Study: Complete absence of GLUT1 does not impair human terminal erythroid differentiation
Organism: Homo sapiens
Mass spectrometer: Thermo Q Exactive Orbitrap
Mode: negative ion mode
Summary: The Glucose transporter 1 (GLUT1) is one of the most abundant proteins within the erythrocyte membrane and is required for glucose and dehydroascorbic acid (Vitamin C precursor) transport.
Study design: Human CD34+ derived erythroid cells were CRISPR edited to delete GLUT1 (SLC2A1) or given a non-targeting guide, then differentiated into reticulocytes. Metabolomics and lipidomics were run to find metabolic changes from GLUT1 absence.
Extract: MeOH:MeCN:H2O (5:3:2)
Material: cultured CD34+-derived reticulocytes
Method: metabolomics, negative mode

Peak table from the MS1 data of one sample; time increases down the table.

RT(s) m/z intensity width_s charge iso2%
46 460.8636 5.2e3 4 - -
46 592.8303 5.1e3 6 - -
46 438.9435 5.0e3 4 - -
46 444.8893 4.7e3 4 - -
46 414.9032 4.6e3 9 - -
46 634.8395 4.6e3 3 - -
47 304.9269 2.3e4 10 - -
47 318.9425 2.1e4 9 - -
47 522.8472 1.3e4 7 - -
47 454.8601 1.3e4 9 - -
47 344.8957 1.1e4 8 - -
47 422.9122 1.1e4 5 - -
47 356.9404 9.4e3 7 - -
47 656.8645 7.3e3 3 - -
47 428.8570 7.0e3 7 - -
47 552.8369 6.9e3 8 - -
47 620.8242 6.9e3 4 - -
47 280.9205 6.2e3 6 - -
47 230.8995 6.2e3 4 - -
47 440.9016 5.9e3 7 - -
47 484.8495 5.8e3 9 - -
47 644.8436 5.2e3 5 - -
47 492.8941 5.1e3 9 - -
47 458.8471 5.0e3 8 - -
47 212.9331 5.0e3 7 - -
47 524.8430 4.4e3 8 - -
47 426.8992 3.2e3 4 - -
47 384.9145 1.8e4 11 - -
47 270.9003 1.0e4 12 - -
47 470.8332 6.2e3 8 - -
47 526.8342 6.1e3 5 - -
47 338.8877 6.0e3 10 - -
47 142.9480 5.2e3 12 - -
47 566.8285 4.2e3 3 - -
47 544.8502 4.0e3 8 - -
48 276.9083 1.3e4 10 - -
48 444.8309 7.6e3 6 - -
48 180.0656 6.7e3 4 - -
48 278.9044 4.5e3 15 - -
48 546.8657 4.0e3 6 - -
48 300.9529 2.1e4 13 - -
48 236.9391 2.0e4 11 - -
48 438.8860 1.5e4 8 - -
48 210.9361 1.5e4 7 - -
48 360.8697 1.1e4 8 - -
48 372.9143 1.0e4 7 - -
48 294.8980 1.0e4 7 - -
48 186.9380 7.7e3 15 - -
48 210.9175 7.5e3 10 - -
48 252.9133 7.2e3 13 - -
48 226.9102 6.0e3 7 - -
48 376.8437 5.7e3 9 - -
48 578.8143 4.5e3 7 - -
48 528.7925 4.4e3 6 - -
48 468.8500 4.3e3 4 - -
48 362.8859 3.9e3 6 - -
48 514.8148 3.8e3 7 - -
48 430.8528 3.7e3 10 - -
48 582.8022 3.4e3 8 - -
48 460.8053 3.3e3 6 - -
49 152.9769 3.7e4 15 - -
49 370.8986 2.5e4 10 - -
49 316.9269 1.9e4 15 - -
49 129.9744 1.9e4 11 - -
49 386.8728 1.2e4 10 - -
49 114.9788 7.6e3 13 - -
49 154.9271 7.2e3 11 - -
49 562.8401 6.5e3 4 - -
49 374.8854 6.2e3 9 - -
49 478.8786 5.8e3 9 - -
49 402.8463 4.9e3 10 - -
49 307.0840 4.4e3 4 - -
49 362.8662 4.2e3 8 - -
49 310.8720 4.1e3 4 - -
49 346.8918 4.1e3 12 - -
49 212.9203 3.7e3 6 - -
49 214.0481 2.9e3 4 - -
49 130.0860 4.6e4 5 1 -
49 286.9376 3.6e4 11 - -
49 198.0739 1.2e4 5 - -
49 290.9240 6.2e3 11 - -
49 216.0355 5.7e3 10 - -
49 508.8686 5.0e3 9 - -
49 232.9243 3.6e3 5 - -
49 260.8714 3.0e3 10 - -
50 326.9299 1.1e4 9 - -
50 320.9008 1.1e4 10 - -
50 426.8650 8.2e3 8 - -
50 248.9133 8.0e3 12 - -
50 410.8913 7.5e3 8 - -
50 294.8794 5.8e3 11 - -
50 332.8749 5.7e3 11 - -
50 446.8278 5.0e3 7 - -
50 184.9150 4.0e3 13 - -
50 510.8261 4.0e3 7 - -
50 154.0611 3.9e3 5 - -
50 400.8625 3.7e3 5 - -
50 416.8365 3.5e3 5 - -
50 552.8117 3.5e3 5 - -
50 310.8536 3.2e3 9 - -
50 282.8534 2.9e3 6 - -
50 218.9493 7.4e4 15 - -
50 302.9113 3.4e4 12 - -
50 208.9205 2.1e4 12 - -
50 259.0732 1.9e4 19 - -
50 292.8823 1.3e4 10 - -
50 494.8523 6.2e3 9 - -
50 200.8887 4.4e3 8 - -
50 498.8405 4.3e3 8 - -
50 348.8488 3.5e3 8 - -
50 322.8720 3.2e3 8 - -
50 416.8620 3.2e3 7 - -
51 318.8851 1.9e4 12 - -
51 128.9792 1.0e4 13 - -
51 108.9005 7.3e3 17 - -
51 226.8918 5.5e3 12 - -
51 166.0498 4.8e3 10 - -
51 236.9218 4.2e3 11 - -
51 394.9172 3.9e3 7 - -
51 456.8560 3.9e3 12 - -
51 145.9485 3.8e3 9 - -
51 576.7981 3.8e3 5 - -
51 560.8240 3.8e3 5 - -
51 550.7951 3.6e3 4 - -
51 316.9010 3.6e3 9 - -
51 476.8626 3.3e3 6 - -
51 574.8396 3.1e3 5 - -
51 238.8844 2.8e3 9 - -
51 250.8976 1.6e4 16 - -
51 342.9037 1.2e4 9 - -
51 400.8884 1.0e4 11 - -
51 272.9581 7.9e3 21 - -
51 358.8778 7.4e3 11 - -
51 340.9454 5.6e3 14 - -
51 392.9016 4.2e3 11 - -
51 150.9613 4.1e3 12 - -
51 320.8826 3.6e3 5 - -
51 146.0446 3.5e3 11 - -
51 506.8521 2.8e3 8 - -
51 440.8233 2.8e3 3 - -
52 340.8880 8.8e3 14 - -
52 356.9194 6.4e3 14 - -
52 424.8494 5.9e3 10 - -
52 198.8915 5.3e3 12 - -
52 440.8806 5.2e3 10 - -
52 222.9363 5.1e3 24 - -
52 424.9068 4.7e3 8 - -
52 266.8849 3.6e3 10 - -
52 374.8516 3.6e3 11 - -
52 239.0772 2.4e3 14 - -
52 127.0135 3.3e3 13 - -
52 343.0347 3.2e3 12 - -
52 252.8957 2.8e3 5 - -
53 258.9423 1.9e4 14 - -
53 274.9164 1.9e4 13 - -
53 144.9532 8.0e3 14 - -
53 122.0233 6.8e3 40 - -
53 308.8562 6.5e3 11 - -
53 240.8688 6.1e3 12 - -
53 238.9105 5.9e3 23 - -
53 264.9134 5.4e3 21 - -
53 202.9122 2.8e3 16 - -
53 158.9690 2.7e3 23 - -
53 262.9291 2.6e3 20 - -
53 234.9235 5.8e4 14 - -
53 190.9541 4.3e4 21 - -
53 206.9283 3.0e4 20 - -
53 232.9652 2.5e4 21 - -
53 248.9393 2.3e4 20 - -
53 100.9631 2.2e4 18 - -
53 162.9669 1.9e4 14 - -
53 74.9603 1.6e4 16 - -
53 224.8946 1.3e4 13 - -
53 290.8904 1.3e4 15 - -
53 367.1051 1.1e4 10 - -
53 180.9252 1.1e4 26 - -
53 168.9510 1.1e4 18 - -
53 332.9010 9.7e3 14 - -
53 288.9320 9.1e3 16 - -
53 264.8875 9.0e3 8 - -
53 356.8621 8.3e3 11 - -
53 327.0608 7.6e3 11 - -
53 151.0389 7.2e3 37 - -
53 118.9503 6.9e3 16 - -
53 275.0474 6.6e3 15 - -
53 166.9354 6.6e3 20 - -
53 110.8975 6.5e3 12 - -
53 306.8979 5.9e3 9 - -
53 76.9574 5.7e3 18 - -
53 408.8754 5.5e3 10 - -
53 152.9381 5.2e3 5 - -
53 214.8657 4.7e3 11 - -
53 182.9223 4.6e3 26 - -
53 184.9848 4.4e3 15 - -
53 492.8365 4.1e3 8 - -
53 180.9300 4.1e3 12 - -
53 280.8614 4.0e3 15 - -
53 142.9949 3.8e3 26 - -
53 198.8965 3.7e3 17 - -
53 380.8807 3.6e3 9 - -
